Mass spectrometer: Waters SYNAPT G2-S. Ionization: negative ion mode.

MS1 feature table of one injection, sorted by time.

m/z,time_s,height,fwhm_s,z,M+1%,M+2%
369.117,169,4.0e3,4,-,-,-
378.160,169,2.6e3,4,-,-,-
501.118,169,1.9e3,8,-,-,-
405.177,169,1.5e3,8,1,32,-
429.177,169,1.3e3,4,-,-,-
361.094,169,1.3e3,4,-,-,-
303.072,169,8.4e2,3,-,-,-
121.029,169,8.2e2,11,-,-,-
225.113,169,7.1e2,9,-,-,-
314.115,169,6.3e2,5,-,-,-
357.156,169,5.5e2,10,-,-,-
303.145,169,3.6e2,7,-,-,-
535.183,170,5.4e3,4,1,37,-
136.041,170,1.5e3,3,-,-,-
195.066,170,1.4e3,5,-,-,-
285.134,170,1.3e3,9,-,-,-
330.103,170,4.8e2,8,-,-,-
439.162,170,4.5e2,21,-,-,-
178.984,170,4.2e2,11,-,-,-
144.045,170,3.6e2,10,-,-,-
311.149,170,3.5e2,8,-,-,-
392.139,171,6.1e3,5,1,20,-
488.158,171,4.7e3,4,1,21,-
255.066,171,4.6e3,4,-,-,-
376.144,171,3.5e3,6,-,-,-
469.056,171,2.1e3,4,-,-,-
291.135,171,2.0e3,5,-,-,-
307.177,171,1.1e3,4,-,-,-
254.103,171,1.1e3,4,-,-,-
293.118,171,9.8e2,5,-,-,-
437.168,171,6.7e2,5,-,-,-
203.082,171,6.2e2,3,-,-,-
353.128,171,5.9e2,10,-,-,-
529.070,171,4.9e2,4,-,-,-
443.190,171,4.3e2,5,-,-,-
365.089,171,3.6e2,8,-,-,-
527.047,171,3.5e2,6,-,-,-
261.008,172,5.9e3,14,-,-,-
353.101,172,3.9e3,3,-,-,-
253.036,172,3.4e3,7,-,-,-
243.124,172,2.9e3,5,-,-,-
121.066,172,2.5e3,4,-,-,-
172.106,172,2.5e3,3,-,-,-
127.113,172,2.2e3,9,-,-,-
393.177,172,2.1e3,4,-,-,-
295.130,172,1.9e3,4,-,-,-
130.998,172,1.7e3,6,-,-,-
202.109,172,1.7e3,4,-,-,-
345.120,172,1.7e3,16,-,-,-
377.146,172,1.5e3,6,-,-,-
213.077,172,1.5e3,4,-,-,-
119.050,172,1.3e3,4,-,-,-
405.212,172,1.3e3,4,-,-,-
304.122,172,1.2e3,12,-,-,-
103.003,172,1.2e3,10,-,-,-
406.209,172,1.0e3,5,-,-,-
445.208,172,9.9e2,6,-,-,-
301.166,172,9.0e2,12,-,-,-
288.092,172,8.6e2,4,-,-,-
339.035,172,8.2e2,3,-,-,-
295.013,172,6.7e2,7,-,-,-
461.241,172,4.8e2,16,-,-,-
137.060,172,4.4e2,18,-,-,-
471.146,172,3.6e2,9,-,-,-
349.005,172,3.6e2,12,-,-,-
315.183,172,3.5e2,6,-,-,-
263.150,173,2.6e3,4,-,-,-
213.113,173,1.9e3,5,-,-,-
251.104,173,1.7e3,4,-,-,-
257.103,173,1.6e3,4,-,-,-
259.119,173,1.3e3,4,-,-,-
367.144,173,1.0e3,5,1,34,-
245.140,173,9.9e2,5,-,-,-
397.101,173,8.2e2,7,-,-,-
260.151,173,6.1e2,19,-,-,-
313.093,173,4.7e2,7,-,-,-
427.161,173,4.4e2,12,-,-,-
398.156,173,3.7e2,8,-,-,-
254.049,174,2.5e3,7,-,-,-
287.150,174,2.1e3,5,-,-,-
283.156,174,1.5e3,9,-,-,-
440.160,174,1.1e3,10,-,-,-
565.246,174,1.0e3,3,-,-,-
296.010,174,8.2e2,6,-,-,-
419.196,174,7.8e2,9,-,-,-
252.087,174,7.7e2,9,-,-,-
319.140,175,6.2e3,5,-,-,-
229.108,175,5.4e3,7,-,-,-
138.092,175,3.6e3,5,-,-,-
153.092,175,3.5e3,8,-,-,-
547.147,175,3.3e3,3,-,-,-
185.118,175,3.3e3,6,-,-,-
277.129,175,3.2e3,7,-,-,-
273.171,175,1.4e3,7,-,-,-
266.067,175,1.4e3,4,-,-,-
404.176,175,9.3e2,6,-,-,-
209.082,175,8.1e2,6,-,-,-
299.109,175,5.6e2,29,-,-,-
399.041,175,4.8e2,9,-,-,-
262.011,175,4.8e2,30,-,-,-
101.024,175,4.1e2,22,-,-,-
262.113,175,4.1e2,6,-,-,-
459.189,175,4.0e2,14,-,-,-
351.148,175,3.7e2,5,-,-,-
195.052,175,3.4e2,7,-,-,-
688.226,176,2.2e3,5,-,-,-
223.061,176,1.8e3,5,-,-,-
333.193,176,1.1e3,7,-,-,-
292.123,176,8.9e2,7,-,-,-
377.184,176,6.9e2,8,-,-,-
507.212,176,5.6e2,5,-,-,-
309.145,176,3.9e2,7,-,-,-
425.144,176,3.7e2,20,-,-,-
113.024,178,5.3e3,5,-,-,-
193.051,178,3.1e3,6,-,-,-
463.089,178,2.8e3,5,-,-,-
685.177,178,1.3e3,4,-,-,-
183.102,178,7.6e2,6,-,-,-
477.104,178,7.3e2,8,-,-,-
543.048,178,7.2e2,6,-,-,-
428.139,178,4.9e2,11,-,-,-
344.119,178,4.9e2,5,-,-,-
212.092,178,4.3e2,9,-,-,-
316.123,178,4.2e2,8,-,-,-
339.111,178,4.0e2,7,-,-,-
219.069,178,4.0e2,29,-,-,-
475.090,179,5.2e3,3,1,22,-
307.140,179,3.3e3,5,-,-,-
346.098,179,3.1e3,6,1,18,-
204.067,179,2.9e3,5,-,-,-
467.061,179,2.5e3,6,1,28,-
119.050,179,2.4e3,5,-,-,-
303.109,179,2.1e3,3,-,-,-
318.102,179,1.2e3,10,-,-,-
415.144,179,1.1e3,5,-,-,-
807.238,179,1.0e3,5,-,-,-
315.145,179,5.5e2,5,-,-,-
497.074,179,5.0e2,6,-,-,-
199.098,180,3.4e3,5,-,-,-
346.128,180,9.2e2,15,-,-,-
424.162,180,8.8e2,3,-,-,-
301.129,180,6.5e2,15,-,-,-
313.165,180,6.1e2,8,-,-,-
595.131,180,5.9e2,6,-,-,-
257.139,180,3.8e2,12,-,-,-
383.134,181,4.5e3,4,-,-,-
416.157,181,3.4e3,5,-,-,-
206.082,181,2.5e3,4,-,-,-
491.156,181,1.8e3,4,1,22,-
427.198,181,1.8e3,6,-,-,-
172.106,181,1.7e3,4,-,-,-
255.064,181,1.6e3,10,-,-,-
347.169,181,1.4e3,4,-,-,-
299.150,181,1.2e3,4,-,-,-
196.061,181,9.5e2,4,-,-,-
268.119,181,8.2e2,4,-,-,-
193.085,181,6.8e2,7,-,-,-
399.107,181,6.7e2,4,-,-,-
301.059,181,6.6e2,9,-,-,-
225.113,181,5.7e2,6,-,-,-
245.093,182,5.2e3,4,-,-,-
339.016,182,1.4e3,4,-,-,-
413.147,182,8.7e2,5,-,-,-
203.082,182,7.8e2,5,-,-,-
463.127,182,6.6e2,4,-,-,-
301.086,182,6.2e2,5,-,-,-
125.097,182,4.9e2,5,-,-,-
164.035,183,5.0e3,4,-,-,-
120.045,183,2.5e3,4,-,-,-
318.139,183,2.2e3,5,-,-,-
418.209,183,2.0e3,4,-,-,-
136.040,183,1.6e3,3,-,-,-
721.293,184,2.6e3,4,1,42,-
215.129,184,2.2e3,8,-,-,-
387.108,184,2.0e3,7,-,-,-
737.260,184,1.6e3,4,-,-,-
129.092,184,1.2e3,7,-,-,-
429.177,184,5.4e2,5,-,-,-
819.235,185,4.2e3,4,-,-,-
242.997,185,2.8e3,16,1,16,-
305.161,185,2.7e3,4,-,-,-
309.102,185,1.9e3,11,1,10,-
397.151,185,1.9e3,6,1,17,-
173.118,185,1.8e3,4,-,-,-
306.996,185,1.5e3,20,-,-,-
331.140,185,1.4e3,5,-,-,-
986.964,185,9.6e2,4,-,-,-
227.038,185,8.3e2,19,-,-,-
289.129,185,7.9e2,4,-,-,-
263.006,185,7.5e2,4,-,-,-
257.083,185,5.6e2,4,-,-,-
547.019,185,4.6e2,5,-,-,-
250.110,185,4.5e2,7,-,-,-
665.213,185,3.5e2,7,-,-,-
113.024,186,3.6e3,6,-,-,-
165.019,186,3.6e3,3,-,-,-
433.115,186,3.2e3,7,1,29,-
809.253,186,2.3e3,3,-,-,-
469.077,186,1.8e3,5,-,-,-
380.175,186,1.0e3,10,-,-,-
